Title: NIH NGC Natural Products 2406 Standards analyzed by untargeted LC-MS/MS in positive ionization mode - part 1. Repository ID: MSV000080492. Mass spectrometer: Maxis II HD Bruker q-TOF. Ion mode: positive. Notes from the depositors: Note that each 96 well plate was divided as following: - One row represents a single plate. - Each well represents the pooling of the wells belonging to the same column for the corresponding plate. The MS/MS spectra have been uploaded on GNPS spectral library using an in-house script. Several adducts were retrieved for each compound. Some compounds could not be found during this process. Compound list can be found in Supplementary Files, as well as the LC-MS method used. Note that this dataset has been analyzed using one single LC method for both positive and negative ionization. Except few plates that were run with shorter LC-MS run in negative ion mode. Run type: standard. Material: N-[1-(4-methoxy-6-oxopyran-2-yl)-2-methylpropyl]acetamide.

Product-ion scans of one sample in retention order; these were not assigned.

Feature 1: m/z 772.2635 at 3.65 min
strong (>30%): 227.0687
medium (5-30%): 228.0710 249.0515 267.0617 397.1226
weak (<5%): 229.0752 250.0559 309.0688 398.1289

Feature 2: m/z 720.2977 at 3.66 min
strong (>30%): 229.0839 329.1362
medium (5-30%): 227.0686 230.0876 245.0786 247.0930 330.1398 375.1420
weak (<5%): 83.0480 175.0355 213.0531 217.0836 248.0928 287.0879 331.1486 376.1402

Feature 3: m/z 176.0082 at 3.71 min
strong (>30%): 95.0080 104.0140 116.0044
medium (5-30%): 76.9987 86.0005 86.9920 95.9956 107.0000 108.0092 117.0030 125.0111 146.0084
weak (<5%): 77.0931 79.0078 98.9820 99.0038 102.9553 118.9946 120.9612 129.0040 156.9811

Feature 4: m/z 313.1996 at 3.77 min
strong (>30%): 137.0567 249.1453
medium (5-30%): 79.0539 106.0429 109.0613 111.0424 124.0817 133.1008 135.0687 137.0976 138.0630 151.0656 157.0967 168.0832 175.1093 175.1486 189.0901 203.1328 204.1503 213.1226 221.1487 267.1526

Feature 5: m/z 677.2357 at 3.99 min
strong (>30%): 363.0507 431.0800 535.1049
medium (5-30%): 95.0141 149.0257 313.0882 341.0818 369.0772 387.0832 389.0727 405.0923 432.0817 517.0952 518.0912 536.1053 553.1202
weak (<5%): 385.0787 433.0856 449.0342 449.0691 473.0905 489.1093

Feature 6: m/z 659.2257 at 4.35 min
strong (>30%): 517.0909 535.1000
medium (5-30%): 95.0121 449.0631 499.0833 518.0938 536.1044 537.1165
weak (<5%): 393.0658 423.0818 427.0873 444.0990 471.0838 472.0864 473.0949 500.0747 519.1011 659.2219

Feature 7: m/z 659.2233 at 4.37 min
strong (>30%): 517.0894 535.0990
medium (5-30%): 95.0114 133.0853 449.0625 471.0767 499.0875 518.0963 519.1038 535.0469 536.1006 537.1115 659.2152
weak (<5%): 173.1359 424.0961 427.0972 459.2801 460.2790 472.0975 473.0955 481.0705 489.0983

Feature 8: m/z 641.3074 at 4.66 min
strong (>30%): 151.0386 163.0381 203.0324 231.0300 283.0974 299.0889 327.0867 365.1345 367.1528 369.1710 517.1812 518.1873
medium (5-30%): 95.0498 121.0990 159.1152 175.1133 205.0484 283.0564 368.1543 395.1487 499.1786 505.1852

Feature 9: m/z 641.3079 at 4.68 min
strong (>30%): 151.0385 159.1166 203.0321 231.0262 273.1500 283.0933 327.0814 349.1476 367.1535 369.1710 393.1220 517.1835 518.1900
medium (5-30%): 134.1078 157.1004 161.0558 167.0363 185.0312 235.0188 299.0853 368.1592 499.1514

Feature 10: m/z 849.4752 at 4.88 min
strong (>30%): 109.1025 269.0477 297.0387 375.2879 411.3170 421.1687 422.1733 808.0051
medium (5-30%): 81.0670 95.0844 121.1018 123.1147 133.1005 135.1128 147.1192 193.0140 277.2516 289.2065 295.2602 299.0536 315.0496 339.2663

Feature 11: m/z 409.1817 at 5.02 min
strong (>30%): 116.0517 172.1144 204.0867
medium (5-30%): 128.1406 205.0874
weak (<5%): 89.0418 114.0365 130.0670 148.0243 173.1180

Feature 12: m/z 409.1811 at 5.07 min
strong (>30%): 172.1138 204.0852
medium (5-30%): 89.0433 116.0504 130.1555 140.1434 148.0270 266.7993
weak (<5%): 77.9935 128.1409 153.0864 173.1191 205.0892 227.0820 331.1809

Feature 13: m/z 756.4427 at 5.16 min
strong (>30%): 81.0683 93.0711 107.0851 121.1000 123.1162 131.0853 157.1017 159.1167 219.1378 311.0840 597.2863 615.2947 616.2999 739.4215
medium (5-30%): 119.0843 218.1277 271.0688 285.0761 341.1094 391.1461 712.4409 721.4064

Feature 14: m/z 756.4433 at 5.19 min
strong (>30%): 109.1017 121.1012 123.1179 283.1008 311.0969 379.1530 597.2752 721.4160 722.4144 739.4235
medium (5-30%): 81.0687 97.0643 105.0721 133.0606 159.1161 163.0755 219.1386 271.0616 299.0894 305.0763 309.0781 703.4085

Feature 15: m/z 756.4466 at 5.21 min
strong (>30%): 81.0688 105.0680 123.1169 135.1177 159.1194 653.3544 721.4094 739.4274
medium (5-30%): 95.0821 107.0861 109.0979 124.1194 221.0523 241.0881 265.0452 295.1015 311.0884 379.1520 529.2350 597.3117 712.4293 722.4154

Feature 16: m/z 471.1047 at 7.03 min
strong (>30%): 116.0496 172.1092
medium (5-30%): 128.1341 168.9659 173.1109 208.0618 245.8847 285.0167 286.0272 288.0338
weak (<5%): 234.0162 424.9750

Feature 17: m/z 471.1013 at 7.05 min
strong (>30%): 116.0478 172.1059
medium (5-30%): 135.0609 205.0960 286.0167 395.1302
weak (<5%): 128.0249 128.1412 129.1350 139.9141 173.1123 210.0541 277.1027 371.8029

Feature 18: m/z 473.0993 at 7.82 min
strong (>30%): 116.0502 172.1122 473.1008
medium (5-30%): 146.9945 174.1053 260.8838 470.1582
weak (<5%): 72.0750 134.9853

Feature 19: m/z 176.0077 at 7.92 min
strong (>30%): 95.0082 104.0128
medium (5-30%): 86.0028 86.9923 96.0016 116.0038 125.0103 146.0055
weak (<5%): 76.9979 77.9912 79.0200 87.9977 97.0056 106.9989 109.9837 136.9987

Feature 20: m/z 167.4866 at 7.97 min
strong (>30%): 100.0001 101.9983 108.0166 109.0071
medium (5-30%): 69.9984 77.0121 87.0218 91.9878 92.9936 101.0038 102.9692 120.9790 129.0116 134.9933 138.0134 138.9157 138.9953 151.9995 153.9290 155.0234 155.9554 156.9487

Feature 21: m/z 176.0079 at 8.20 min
strong (>30%): 95.0086 104.0133
medium (5-30%): 86.0020 86.9919 96.0014 107.0014 116.0044
weak (<5%): 79.0196 87.9963 96.9902 108.9884 118.8885 118.9922 125.0117 146.0043

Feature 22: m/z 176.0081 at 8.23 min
strong (>30%): 95.0084
medium (5-30%): 86.0040 86.9914 95.9979 104.0141 116.0051 125.0094
weak (<5%): 85.0605 87.0823 95.0520 95.0696 101.9695 107.0002 107.0440 117.9997 146.0013

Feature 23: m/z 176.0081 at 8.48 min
strong (>30%): 95.0090 104.0137
medium (5-30%): 86.0029 86.9915 96.0007 106.9995 116.0038 125.0089
weak (<5%): 76.9978 86.0589 86.0769 87.1060 87.9247 100.0202 104.9686 108.0052 126.0103 131.0091 146.0045
